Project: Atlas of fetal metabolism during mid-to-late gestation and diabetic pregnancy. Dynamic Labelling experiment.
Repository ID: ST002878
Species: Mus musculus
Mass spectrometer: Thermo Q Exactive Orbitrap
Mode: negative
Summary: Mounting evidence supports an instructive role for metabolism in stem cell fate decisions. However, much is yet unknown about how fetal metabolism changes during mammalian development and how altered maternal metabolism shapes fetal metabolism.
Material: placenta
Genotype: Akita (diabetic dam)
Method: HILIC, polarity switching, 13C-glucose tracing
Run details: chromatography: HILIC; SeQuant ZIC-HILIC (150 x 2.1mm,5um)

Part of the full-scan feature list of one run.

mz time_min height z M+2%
441.8765 5.43 3.1e4 - -
310.8373 5.43 3.0e4 - -
614.6374 5.43 2.9e4 - -
407.7905 5.43 2.9e4 - -
434.7341 5.43 2.8e4 - -
577.6503 5.43 2.8e4 - -
420.7983 5.43 2.6e4 - -
408.7592 5.43 2.5e4 - -
221.8793 5.43 2.4e4 - -
240.8626 5.43 2.2e4 - -
497.7015 5.43 2.1e4 - -
195.9407 5.43 1.9e4 - -
320.8214 5.43 1.9e4 - -
350.8196 5.43 1.7e4 - -
303.8249 5.49 1.8e5 - -
210.8807 5.49 1.4e5 - -
194.9067 5.49 1.1e5 - -
423.7647 5.49 9.0e4 - -
214.1073 5.49 8.9e4 - -
236.8475 5.49 6.3e4 - -
277.0855 5.49 4.9e4 - -
286.1876 5.49 4.7e4 - -
143.0447 5.49 4.4e4 - -
570.6467 5.49 3.9e4 - -
348.0855 5.49 3.8e4 - -
366.7932 5.49 3.4e4 - -
284.8482 5.49 3.2e4 - -
373.7877 5.49 3.0e4 - -
134.9694 5.49 2.6e4 - -
305.8229 5.49 2.1e4 - -
202.0473 5.55 1.7e5 - -
174.0394 5.55 1.2e5 - -
282.9883 5.55 1.0e5 - -
411.8996 5.55 9.3e4 - -
258.0141 5.55 8.4e4 - -
141.9786 5.55 5.6e4 - -
357.9313 5.55 5.1e4 - -
116.9537 5.55 4.5e4 - -
94.9916 5.55 3.1e4 - -
192.9645 5.55 2.6e4 - -
182.9090 5.55 1.9e4 - -
448.7041 5.60 1.6e5 - -
163.0386 5.60 1.5e5 - -
350.7848 5.60 1.5e5 - -
368.7565 5.60 1.3e5 - -
375.7592 5.60 1.2e5 - -
450.7018 5.60 1.1e5 - -
314.7881 5.60 1.1e5 - -
293.8139 5.60 9.8e4 - -
164.0373 5.60 9.2e4 - -
256.0585 5.60 8.4e4 - -
377.7567 5.60 7.6e4 - -
352.7830 5.60 6.5e4 - -
504.6704 5.60 5.5e4 - -
506.6662 5.60 5.0e4 - -
488.6964 5.60 3.9e4 - -
177.0392 5.60 3.4e4 - -
490.6938 5.60 2.7e4 - -
417.1783 5.60 2.6e4 - -
384.7249 5.66 1.7e5 - -
296.8159 5.66 1.5e5 - -
212.8729 5.66 1.4e5 - -
99.9347 5.66 1.4e5 - -
260.9425 5.66 1.3e5 - -
187.1075 5.66 7.3e4 - -
124.0137 5.66 7.1e4 - -
245.1131 5.66 6.5e4 - -
191.0549 5.66 6.3e4 - -
214.8702 5.66 6.2e4 - -
370.7474 5.66 6.1e4 - -
444.6818 5.66 5.6e4 - -
306.7751 5.66 4.9e4 - -
426.7146 5.66 4.6e4 - -
211.0824 5.66 3.6e4 - -
500.6462 5.66 3.4e4 - -
232.0929 5.66 2.6e4 - -
367.7459 5.66 2.5e4 - -
158.9032 5.66 2.4e4 - -
152.9944 5.66 1.5e4 - -
136.9212 5.71 2.1e5 - -
320.7454 5.71 2.0e5 - -
246.0561 5.71 2.0e5 - -
304.7776 5.71 2.0e5 - -
174.8774 5.71 1.9e5 - -
96.9683 5.71 1.5e5 - -
115.9473 5.71 1.3e5 - -
378.7094 5.71 1.2e5 - -
324.7402 5.71 1.1e5 - -
172.9844 5.71 1.1e5 - -
230.8389 5.71 9.9e4 - -
460.6547 5.71 9.3e4 - -
376.7117 5.71 9.0e4 - -
250.8079 5.71 8.8e4 - -
232.8363 5.71 8.5e4 - -
168.0170 5.71 8.3e4 - -
286.8057 5.71 7.7e4 - -
239.9858 5.71 7.3e4 - -
288.8035 5.71 7.0e4 - -
248.9561 5.71 6.9e4 - -
149.0441 5.71 6.7e4 - -
